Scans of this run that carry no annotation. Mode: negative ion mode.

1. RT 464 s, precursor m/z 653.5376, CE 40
mass/charge | Rel. Int.
59.0124 | 100
112.0267 | 22
301.7917 | 46
386.4655 | 22
388.4798 | 24
612.7846 | 26

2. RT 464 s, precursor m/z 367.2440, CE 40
mass/charge | Rel. Int.
52.9042 | 68
82.0387 | 75
301.7816 | 100
301.8229 | 82

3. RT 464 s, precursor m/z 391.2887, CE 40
mass/charge | Rel. Int.
59.0125 | 100

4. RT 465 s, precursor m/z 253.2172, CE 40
mass/charge | Rel. Int.
126.9743 | 1
253.2171 | 100

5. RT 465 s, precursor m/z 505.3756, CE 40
mass/charge | Rel. Int.
59.0125 | 100
69.7995 | 6
152.7059 | 6
301.7906 | 19
441.0903 | 7

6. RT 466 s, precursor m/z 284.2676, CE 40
mass/charge | Rel. Int.
124.0409 | 6
142.0871 | 5
149.9139 | 5
284.2673 | 100

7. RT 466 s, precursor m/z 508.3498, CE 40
mass/charge | Rel. Int.
61.0634 | 21
61.9872 | 100
162.8486 | 18
301.7928 | 28
497.0711 | 22

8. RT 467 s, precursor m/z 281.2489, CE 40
mass/charge | Rel. Int.
70.3108 | 1
281.2484 | 100

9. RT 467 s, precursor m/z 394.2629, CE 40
mass/charge | Rel. Int.
61.9870 | 100
90.9882 | 13
100.9776 | 14
108.0930 | 15
138.8373 | 15
153.9839 | 14
301.7722 | 19
301.8054 | 29
345.6974 | 16

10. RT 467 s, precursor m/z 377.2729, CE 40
mass/charge | Rel. Int.
84.0142 | 41
141.0488 | 40
149.8955 | 39
245.0873 | 43
301.7893 | 100

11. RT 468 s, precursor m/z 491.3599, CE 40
mass/charge | Rel. Int.
62.6012 | 89
86.9013 | 87
112.4354 | 96
130.6524 | 84
139.4678 | 81
147.3771 | 83
166.9711 | 100
425.1119 | 91

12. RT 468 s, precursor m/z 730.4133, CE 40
mass/charge | Rel. Int.
77.9582 | 13
105.9957 | 28
164.1364 | 14
279.0811 | 14
392.4840 | 14
423.4212 | 100
550.2222 | 14
671.9199 | 15

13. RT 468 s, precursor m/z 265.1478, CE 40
mass/charge | Rel. Int.
63.7233 | 5
78.5819 | 5
96.9589 | 94
106.6958 | 6
124.7163 | 6
132.1819 | 6
179.4452 | 5
243.5732 | 6
265.1478 | 100

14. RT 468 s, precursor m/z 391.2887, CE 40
mass/charge | Rel. Int.
59.0125 | 100

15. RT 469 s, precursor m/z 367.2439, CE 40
mass/charge | Rel. Int.
79.9301 | 23
112.9778 | 19
301.7928 | 100

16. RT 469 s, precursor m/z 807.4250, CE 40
mass/charge | Rel. Int.
61.9871 | 100
107.9953 | 10
118.9764 | 11
301.7863 | 14
440.7763 | 11
485.5130 | 11
514.0048 | 10
578.8247 | 13

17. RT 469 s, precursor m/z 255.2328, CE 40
mass/charge | Rel. Int.
154.9449 | 1
255.2328 | 100

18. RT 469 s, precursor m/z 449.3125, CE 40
mass/charge | Rel. Int.
61.9872 | 100
182.9028 | 67
301.8036 | 89
315.8250 | 77
338.9822 | 74

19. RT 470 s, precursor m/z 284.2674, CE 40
mass/charge | Rel. Int.
51.4754 | 5
61.9868 | 5
64.1619 | 5
72.2726 | 5
86.5980 | 5
126.2191 | 5
169.9099 | 5
284.2677 | 100

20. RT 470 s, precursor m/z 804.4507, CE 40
mass/charge | Rel. Int.
59.0126 | 100
153.1269 | 13
236.0724 | 11
301.8004 | 21
521.2585 | 14
753.7532 | 12

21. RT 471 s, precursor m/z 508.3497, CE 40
mass/charge | Rel. Int.
58.9729 | 31
61.9874 | 100
147.0393 | 24
301.7860 | 38
341.1849 | 31

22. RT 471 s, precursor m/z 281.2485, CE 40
mass/charge | Rel. Int.
219.9431 | 1
281.2484 | 100

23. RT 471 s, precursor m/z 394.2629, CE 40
mass/charge | Rel. Int.
61.9869 | 100
188.0248 | 20
207.0596 | 16
282.9966 | 21
301.7926 | 70
310.8480 | 18
333.9658 | 19

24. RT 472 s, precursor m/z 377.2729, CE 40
mass/charge | Rel. Int.
90.0272 | 41
153.1957 | 40
157.8241 | 44
197.8246 | 46
301.7858 | 100

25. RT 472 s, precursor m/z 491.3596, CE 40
mass/charge | Rel. Int.
50.7409 | 72
59.5446 | 79
174.7684 | 71
186.1208 | 76
187.9935 | 80
351.7026 | 100

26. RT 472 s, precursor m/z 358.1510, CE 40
mass/charge | Rel. Int.
59.0127 | 100
92.9592 | 26
150.8874 | 25
170.1777 | 27
173.1738 | 30
184.0436 | 42
245.2937 | 32
301.7966 | 52

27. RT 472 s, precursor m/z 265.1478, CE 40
mass/charge | Rel. Int.
76.8865 | 5
86.0249 | 5
96.9589 | 99
216.2033 | 5
254.7616 | 5
265.1478 | 100

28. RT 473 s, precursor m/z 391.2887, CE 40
mass/charge | Rel. Int.
59.0125 | 100

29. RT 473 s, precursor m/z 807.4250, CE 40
mass/charge | Rel. Int.
61.9870 | 100
86.0204 | 5
216.8181 | 4
301.7787 | 10

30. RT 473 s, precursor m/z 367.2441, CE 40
mass/charge | Rel. Int.
55.8933 | 54
61.9869 | 53
120.8672 | 56
301.7948 | 100

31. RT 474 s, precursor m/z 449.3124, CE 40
mass/charge | Rel. Int.
67.0540 | 23
153.1995 | 26
245.8335 | 25
301.7960 | 100

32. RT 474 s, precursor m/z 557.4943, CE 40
mass/charge | Rel. Int.
140.9131 | 28
187.8072 | 25
268.8188 | 26
301.7903 | 42
446.9823 | 32
518.0034 | 25
557.4948 | 100

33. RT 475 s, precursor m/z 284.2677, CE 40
mass/charge | Rel. Int.
52.5570 | 5
54.1831 | 5
210.3145 | 5
222.0284 | 6
238.4498 | 5
284.2676 | 100

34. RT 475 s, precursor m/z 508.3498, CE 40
mass/charge | Rel. Int.
61.9870 | 100
130.9496 | 18
301.7753 | 28
301.8062 | 25
387.9723 | 20
395.1114 | 18
430.8574 | 21

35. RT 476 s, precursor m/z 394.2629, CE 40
mass/charge | Rel. Int.
54.0714 | 14
57.0720 | 15
61.9871 | 100
190.9249 | 16
249.7229 | 17
301.7866 | 27

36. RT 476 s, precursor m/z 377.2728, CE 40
mass/charge | Rel. Int.
73.8987 | 36
214.2254 | 45
215.8583 | 52
301.7802 | 100

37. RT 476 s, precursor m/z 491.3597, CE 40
mass/charge | Rel. Int.
70.5293 | 40
76.4714 | 43
77.2998 | 46
183.7336 | 45
188.2083 | 52
301.7748 | 100
306.4933 | 52
424.3240 | 46

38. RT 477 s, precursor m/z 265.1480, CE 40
mass/charge | Rel. Int.
71.8921 | 6
96.9589 | 100
136.9225 | 6
265.1478 | 98

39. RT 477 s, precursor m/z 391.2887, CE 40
mass/charge | Rel. Int.
59.0125 | 100
301.7927 | 4

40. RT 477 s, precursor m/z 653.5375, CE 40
mass/charge | Rel. Int.
58.9428 | 25
59.0128 | 100
97.1311 | 30
139.1608 | 29
294.7974 | 30
301.7892 | 42
324.1429 | 29

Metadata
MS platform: Thermo Q Exactive HF hybrid Orbitrap
Study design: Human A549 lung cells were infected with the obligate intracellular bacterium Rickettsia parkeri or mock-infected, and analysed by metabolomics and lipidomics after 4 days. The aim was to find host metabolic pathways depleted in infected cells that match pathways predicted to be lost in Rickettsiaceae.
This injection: run type: blank
Project: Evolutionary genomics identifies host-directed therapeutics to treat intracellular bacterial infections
